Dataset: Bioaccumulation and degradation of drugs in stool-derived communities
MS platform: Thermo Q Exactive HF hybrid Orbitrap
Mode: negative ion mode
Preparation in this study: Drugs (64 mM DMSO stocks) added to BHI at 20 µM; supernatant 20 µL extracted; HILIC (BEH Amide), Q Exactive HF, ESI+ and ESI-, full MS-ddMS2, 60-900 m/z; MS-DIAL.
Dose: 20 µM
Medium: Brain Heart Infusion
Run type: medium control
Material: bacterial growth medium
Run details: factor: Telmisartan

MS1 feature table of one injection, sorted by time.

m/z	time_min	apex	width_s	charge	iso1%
112.040	0.74	2.3e5	4	-	-
144.959	0.74	1.7e5	3	-	-
119.034	0.75	1.5e6	3	-	-
218.013	0.75	9.9e5	3	-	-
71.013	0.75	5.1e5	4	-	-
527.252	0.75	4.9e5	5	1	43
268.060	0.75	4.0e5	3	-	-
190.017	0.75	3.1e5	5	-	-
246.078	0.75	3.0e5	7	-	-
254.013	0.75	1.7e5	3	-	-
231.068	0.75	1.6e5	4	-	-
368.219	0.75	1.6e5	13	-	-
385.188	0.75	1.5e5	7	-	-
233.028	0.75	1.5e5	3	-	-
99.008	0.75	1.4e5	4	-	-
205.029	0.75	1.4e5	6	-	-
207.008	0.75	1.4e5	9	-	-
278.125	0.75	1.3e5	3	-	-
94.994	0.75	1.1e6	4	-	-
250.072	0.75	8.1e5	4	1	12
125.035	0.75	5.1e5	5	-	-
175.097	0.75	5.0e5	3	-	-
155.011	0.75	4.3e5	3	-	-
243.099	0.75	4.3e5	9	-	-
208.061	0.75	4.0e5	6	-	-
184.097	0.75	3.5e5	3	-	-
249.098	0.75	3.0e5	2	-	-
342.172	0.75	2.9e5	3	-	-
286.120	0.75	2.8e5	7	-	-
332.125	0.75	2.7e5	6	-	-
170.045	0.75	2.1e5	5	-	-
291.200	0.75	1.7e5	8	-	-
295.130	0.75	1.6e5	9	-	-
83.013	0.75	1.3e5	2	-	-
180.066	0.76	1.1e6	23	-	-
246.067	0.76	6.5e5	3	-	-
290.034	0.76	4.7e5	5	-	-
147.026	0.76	3.6e5	4	-	-
152.035	0.76	2.8e5	6	-	-
277.184	0.76	2.6e5	6	-	-
91.054	0.76	1.9e5	5	-	-
145.031	0.76	1.8e5	3	-	-
317.078	0.76	1.6e5	4	-	-
157.008	0.76	1.4e5	2	-	-
321.018	0.76	1.4e5	18	-	-
183.034	0.77	9.4e5	3	-	-
303.125	0.77	4.5e5	3	-	-
138.055	0.77	3.4e5	13	-	-
131.006	0.77	2.5e5	2	-	-
289.141	0.77	2.1e5	8	-	-
289.122	0.77	1.9e5	8	-	-
470.210	0.77	1.6e5	2	-	-
250.109	0.78	8.6e5	4	1	21
245.093	0.78	5.5e5	3	-	-
386.199	0.78	3.0e5	3	-	-
230.960	0.78	2.2e5	2	-	-
348.170	0.78	1.9e5	3	-	-
259.130	0.78	1.6e5	6	-	-
371.182	0.78	1.5e5	5	-	-
216.087	0.78	1.3e6	9	-	-
132.038	0.78	9.0e5	2	-	-
87.044	0.78	8.4e5	2	-	-
411.103	0.78	4.1e5	3	-	-
131.062	0.78	3.8e5	2	-	-
216.930	0.78	3.8e5	2	-	-
173.056	0.78	2.7e5	2	-	-
358.167	0.78	2.7e5	3	-	-
303.083	0.78	2.6e5	5	-	-
131.008	0.78	2.3e5	2	-	-
253.002	0.79	1.4e6	3	1	10
237.041	0.79	2.7e5	5	-	-
154.050	0.79	2.4e5	7	-	-
111.017	0.80	8.7e5	6	-	-
496.283	0.80	3.6e5	3	-	-
345.135	0.80	1.9e5	5	-	-
212.093	0.80	1.6e5	5	-	-
100.003	0.80	1.5e5	11	-	-
285.182	0.80	1.3e5	3	-	-
376.156	0.80	1.0e6	3	1	25
232.119	0.80	6.8e5	2	-	-
255.135	0.80	6.8e5	5	1	14
153.041	0.80	5.2e5	4	-	-
509.209	0.80	2.6e5	4	-	-
317.125	0.80	2.6e5	4	-	-
195.077	0.80	2.5e5	4	-	-
221.056	0.80	2.3e5	3	-	-
80.964	0.80	2.3e5	7	-	-
213.124	0.80	2.0e5	2	-	-
240.088	0.80	1.9e5	6	-	-
491.251	0.80	1.8e5	5	-	-
179.038	0.80	1.8e5	5	-	-
293.055	0.80	1.8e5	5	-	-
245.049	0.80	1.7e5	4	-	-
196.061	0.81	1.5e6	5	1	12
309.101	0.81	1.3e6	4	-	-
389.154	0.81	7.5e5	4	1	24
201.088	0.81	7.1e5	4	-	-
329.013	0.81	6.7e5	5	1	19
251.070	0.81	6.5e5	6	-	-
362.141	0.81	6.3e5	2	1	38
219.059	0.81	5.2e5	5	-	-
156.030	0.81	4.1e5	2	-	-
366.166	0.81	4.1e5	2	-	-
297.075	0.81	3.9e5	5	-	-
248.060	0.81	3.5e5	5	-	-
157.050	0.81	3.1e5	3	-	-
233.012	0.81	3.0e5	5	-	-
325.140	0.81	3.0e5	8	-	-
441.168	0.81	2.9e5	4	-	-
324.010	0.81	2.8e5	5	-	-
266.115	0.81	2.8e5	4	-	-
427.225	0.81	2.5e5	2	-	-
394.198	0.81	2.3e5	3	-	-
467.097	0.81	2.2e5	3	-	-
260.078	0.81	2.2e5	3	-	-
189.096	0.81	1.9e5	9	-	-
169.017	0.81	1.9e5	5	-	-
285.146	0.81	1.8e5	8	-	-
183.780	0.81	1.8e5	5	-	-
439.257	0.81	1.6e5	6	-	-
181.061	0.81	1.6e5	3	-	-
154.087	0.81	1.4e5	7	-	-
301.140	0.82	1.2e6	4	1	12
480.172	0.82	1.2e6	3	1	24
243.135	0.82	7.7e5	5	-	-
295.109	0.82	5.8e5	3	-	-
112.016	0.82	5.5e5	4	-	-
328.157	0.82	4.9e5	3	-	-
357.167	0.82	4.5e5	8	-	-
184.080	0.82	4.1e5	4	-	-
257.078	0.82	3.9e5	3	-	-
197.056	0.82	3.7e5	3	-	-
283.007	0.82	3.5e5	5	-	-
182.028	0.82	3.5e5	9	-	-
227.089	0.82	3.4e5	4	-	-
420.182	0.82	3.4e5	3	-	-
372.183	0.82	3.3e5	2	-	-
271.167	0.82	2.9e5	4	-	-
269.151	0.82	2.3e5	9	-	-
413.209	0.82	2.2e5	3	-	-
196.097	0.82	2.2e5	5	-	-
229.083	0.82	2.1e5	4	-	-
94.029	0.82	2.0e5	5	-	-
228.087	0.82	1.8e5	8	-	-
187.061	0.82	1.8e5	3	-	-
241.041	0.82	1.7e5	5	-	-
213.022	0.82	1.6e5	6	-	-
175.002	0.82	1.5e5	3	-	-
258.135	0.82	1.5e5	2	-	-
124.076	0.82	1.3e5	2	-	-
316.119	0.82	1.3e5	3	-	-
117.074	0.82	1.3e5	3	-	-
271.021	0.82	1.3e5	6	-	-
84.950	0.82	1.1e6	9	-	-
342.203	0.82	1.1e6	7	1	17
331.156	0.82	7.4e5	3	1	20
410.209	0.82	4.8e5	3	-	-
127.000	0.82	3.3e5	8	-	-
256.950	0.82	2.6e5	4	-	-
370.016	0.82	2.5e5	5	-	-
132.867	0.82	2.2e5	11	-	-
239.997	0.82	2.1e5	6	-	-
179.034	0.82	1.8e5	5	-	-
538.294	0.82	1.7e5	3	-	-
149.024	0.82	1.7e5	9	-	-
72.775	0.82	1.6e5	3	-	-
182.388	0.82	1.5e5	5	-	-
272.114	0.82	1.4e5	5	-	-
311.125	0.82	1.3e5	6	-	-
154.014	0.82	1.3e5	3	-	-
152.071	0.82	1.3e5	6	-	-
151.006	0.83	8.2e5	5	-	-
374.144	0.83	7.8e5	4	1	34
425.209	0.83	4.9e5	5	-	-
424.226	0.83	4.5e5	3	1	27
102.019	0.83	3.1e5	7	-	-
247.109	0.83	2.9e5	5	-	-
217.065	0.83	2.6e5	5	-	-
171.029	0.83	2.1e5	5	-	-
218.997	0.83	1.9e5	3	-	-
72.774	0.83	1.7e5	3	-	-
79.956	0.83	1.5e5	6	-	-
220.062	0.83	1.5e5	4	-	-
119.036	0.83	1.4e5	3	-	-
125.024	0.83	1.3e5	10	-	-
229.119	0.84	1.2e6	9	1	14
194.996	0.84	6.9e5	7	-	-
210.016	0.84	5.7e5	16	-	-
257.067	0.84	5.4e5	8	-	-
173.062	0.84	5.1e5	5	-	-
389.052	0.84	5.0e5	9	-	-
194.045	0.84	4.4e5	7	-	-
200.056	0.84	4.0e5	3	-	-
148.043	0.84	3.5e5	8	-	-
246.991	0.84	3.2e5	3	-	-
112.987	0.84	2.7e5	3	-	-
168.066	0.84	2.3e5	9	-	-
215.053	0.84	2.2e5	3	-	-
456.195	0.84	2.1e5	3	-	-
217.091	0.84	1.9e5	10	-	-
323.014	0.84	1.9e5	29	-	-
315.922	0.84	1.9e5	5	-	-
172.991	0.84	1.8e5	5	-	-
447.192	0.84	1.7e5	3	-	-
282.019	0.84	1.5e5	3	-	-
349.013	0.84	1.5e5	16	-	-
335.126	0.84	1.4e5	9	-	-
231.077	0.85	9.5e5	6	1	18
425.173	0.85	8.5e5	3	1	17
254.067	0.85	5.7e5	3	-	-
226.018	0.85	2.6e5	11	-	-
290.107	0.85	2.3e5	5	-	-
467.082	0.85	1.9e5	3	-	-
308.081	0.85	1.7e5	6	-	-
444.156	0.85	1.7e5	2	-	-
155.001	0.85	1.4e5	5	-	-
332.059	0.85	6.1e5	5	-	-
432.145	0.85	2.1e5	3	-	-
304.048	0.85	2.1e5	5	-	-
173.926	0.85	1.6e5	6	-	-
262.096	0.86	3.7e5	5	-	-
110.999	0.86	3.1e5	2	-	-
215.067	0.86	3.1e5	4	-	-
303.099	0.86	3.0e5	5	-	-
334.056	0.86	2.5e5	5	-	-
297.109	0.86	1.7e5	7	-	-
229.937	0.86	1.4e5	4	-	-
446.291	0.86	1.3e5	4	-	-
140.985	0.86	1.3e5	10	-	-
188.073	0.86	1.3e5	3	-	-
325.119	0.87	1.1e6	6	1	18
296.082	0.87	4.4e5	5	-	-
129.019	0.87	4.4e5	5	-	-
288.109	0.87	3.3e5	8	-	-
199.072	0.87	2.3e5	7	-	-
237.088	0.87	2.1e5	3	-	-
601.159	0.87	2.0e5	4	-	-
386.194	0.87	1.5e5	5	-	-
234.061	0.87	1.3e5	3	-	-
272.125	0.87	9.7e5	5	1	17
538.210	0.87	7.2e5	4	1	21
114.019	0.87	6.7e5	6	-	-
253.083	0.87	4.8e5	5	-	-
143.045	0.87	2.7e5	7	-	-
135.010	0.87	2.2e5	5	-	-
567.247	0.87	2.1e5	3	-	-
89.004	0.87	1.9e5	5	-	-
134.046	0.88	8.8e5	6	-	-
75.008	0.88	3.4e5	5	-	-
325.044	0.88	2.2e5	5	-	-
432.181	0.88	1.6e5	4	-	-
272.104	0.89	1.2e6	6	1	16
468.247	0.89	1.2e6	5	1	26
169.061	0.89	1.1e6	5	-	-
318.110	0.89	8.5e5	6	1	19
143.034	0.89	7.3e5	5	-	-
182.045	0.89	5.8e5	8	-	-
355.076	0.89	4.3e5	3	-	-
304.079	0.89	3.1e5	6	-	-
127.039	0.89	3.0e5	9	-	-
105.016	0.89	1.6e5	4	-	-
156.996	0.89	1.4e5	5	-	-
260.104	0.89	1.3e6	5	1	16
286.141	0.89	9.2e5	6	1	14
341.044	0.89	8.5e5	4	1	15
483.211	0.89	7.8e5	4	1	24
241.054	0.89	5.3e5	5	-	-
277.096	0.89	4.4e5	5	-	-
274.130	0.89	2.0e5	8	-	-
242.093	0.89	1.6e5	4	-	-
417.200	0.89	1.4e5	5	-	-
181.098	0.90	3.9e5	5	-	-
279.057	0.90	3.3e5	5	-	-
301.083	0.90	2.5e5	6	-	-
537.166	0.90	1.9e5	4	-	-
169.014	0.90	1.6e5	3	-	-
515.235	0.90	1.5e5	3	-	-
386.121	0.90	1.5e5	3	-	-
277.060	0.91	8.4e5	7	-	-
142.050	0.91	3.7e5	10	-	-
169.098	0.91	3.0e5	5	-	-
204.087	0.91	2.7e5	3	-	-
278.109	0.91	1.7e5	4	-	-
309.109	0.92	1.1e6	5	1	18
482.262	0.92	9.4e5	4	1	26
282.128	0.92	4.6e5	7	-	-
152.035	0.92	3.0e5	5	-	-
242.049	0.92	2.2e5	2	-	-
502.231	0.92	2.0e5	3	-	-
181.061	0.92	1.9e5	5	-	-
238.049	0.92	1.5e5	3	-	-
303.131	0.92	1.4e5	5	-	-
331.115	0.92	1.4e6	2	1	13
275.104	0.92	1.2e6	4	-	-
263.104	0.92	7.8e5	5	1	19
219.077	0.92	7.7e5	5	-	-
60.279	0.92	6.1e5	5	-	-
60.280	0.92	6.1e5	5	-	-
197.129	0.92	5.6e5	5	-	-
514.231	0.92	5.3e5	4	-	-
242.117	0.92	4.2e5	5	-	-
171.946	0.92	3.7e5	5	-	-
264.037	0.92	3.2e5	2	-	-
517.231	0.92	3.0e5	3	-	-
92.995	0.92	2.9e5	5	-	-
223.109	0.92	2.4e5	6	-	-
226.109	0.92	2.3e5	4	-	-
181.995	0.92	2.3e5	3	-	-
779.294	0.92	2.1e5	3	-	-
99.044	0.92	1.9e5	4	-	-
391.184	0.92	1.5e5	8	-	-
288.073	0.92	1.4e5	3	-	-
141.019	0.92	1.3e5	2	-	-
173.045	0.93	1.5e6	9	-	-
186.040	0.93	1.3e6	5	-	-
61.987	0.93	1.3e6	9	-	-
181.050	0.93	1.2e6	5	-	-
158.045	0.93	1.1e6	6	-	-
190.076	0.93	1.1e6	3	-	-
202.072	0.93	9.9e5	7	-	-
505.229	0.93	9.4e5	4	1	35
245.984	0.93	8.0e5	2	-	-
283.130	0.93	7.2e5	11	-	-
271.096	0.93	6.6e5	3	-	-
287.125	0.93	6.2e5	10	-	-
247.099	0.93	5.8e5	2	-	-
385.071	0.93	5.8e5	3	-	-
211.008	0.93	4.8e5	9	-	-
140.035	0.93	4.7e5	5	-	-
80.964	0.93	4.7e5	4	-	-
248.077	0.93	3.7e5	7	-	-
386.157	0.93	3.4e5	5	-	-
198.023	0.93	3.3e5	4	-	-
269.115	0.93	3.2e5	4	-	-
276.112	0.93	3.1e5	11	-	-
273.092	0.93	3.1e5	2	-	-
271.040	0.93	3.1e5	2	-	-
119.034	0.93	2.8e5	6	-	-
223.020	0.93	2.7e5	7	-	-
258.008	0.93	2.4e5	3	-	-
208.010	0.93	2.2e5	3	-	-
306.110	0.93	2.1e5	5	-	-
287.033	0.93	2.0e5	3	-	-
230.067	0.93	1.9e5	2	-	-
319.039	0.93	1.8e5	5	-	-
154.050	0.93	1.8e5	3	-	-
267.009	0.93	1.7e5	4	-	-
364.165	0.93	1.6e5	2	-	-
316.151	0.94	6.6e5	3	-	-
159.029	0.94	6.3e5	6	-	-
114.024	0.94	5.1e5	2	-	-
79.956	0.94	4.8e5	4	-	-
362.136	0.94	4.4e5	2	-	-
161.026	0.94	3.1e5	2	-	-
144.959	0.94	3.1e5	4	-	-
170.082	0.94	2.8e5	2	-	-
276.055	0.94	2.8e5	8	-	-
184.097	0.94	2.6e5	5	-	-
279.018	0.94	2.4e5	3	-	-
212.056	0.94	2.2e5	7	-	-
305.023	0.94	2.2e5	10	-	-
269.034	0.94	2.2e5	5	-	-
207.995	0.94	1.9e5	3	-	-
333.018	0.94	1.8e5	3	-	-
103.003	0.94	1.6e5	2	-	-
172.061	0.94	1.5e6	6	-	-
115.020	0.94	1.4e6	4	-	-
330.167	0.94	1.3e6	3	1	20
353.135	0.94	1.3e6	3	1	19
232.975	0.94	1.1e6	3	-	-
156.030	0.94	7.8e5	3	-	-
157.011	0.94	4.8e5	5	-	-
363.141	0.94	4.8e5	2	-	-
245.085	0.94	4.7e5	5	-	-
350.136	0.94	4.5e5	2	-	-
255.026	0.94	4.5e5	4	-	-
135.026	0.94	4.1e5	4	-	-
99.925	0.94	3.8e5	5	-	-
149.070	0.94	3.4e5	6	-	-
231.967	0.94	3.2e5	2	-	-
201.088	0.94	2.7e5	2	-	-
159.007	0.94	2.7e5	4	-	-
181.017	0.94	2.6e5	3	-	-
596.331	0.94	2.1e5	4	-	-
246.098	0.94	2.0e5	2	-	-
301.012	0.94	1.4e5	5	-	-
460.230	0.95	7.7e5	3	-	-
160.061	0.95	7.1e5	4	-	-
94.994	0.95	6.9e5	6	-	-
128.071	0.95	4.4e5	8	-	-
278.981	0.95	4.4e5	3	-	-
146.082	0.95	3.6e5	2	-	-
127.000	0.95	3.5e5	2	-	-
323.007	0.95	3.4e5	2	-	-
415.220	0.95	3.2e5	5	-	-
213.124	0.95	3.1e5	4	-	-
364.152	0.95	2.5e5	2	-	-
214.072	0.95	2.0e5	12	-	-
194.988	0.95	1.8e5	9	-	-
201.038	0.96	1.2e6	3	-	-
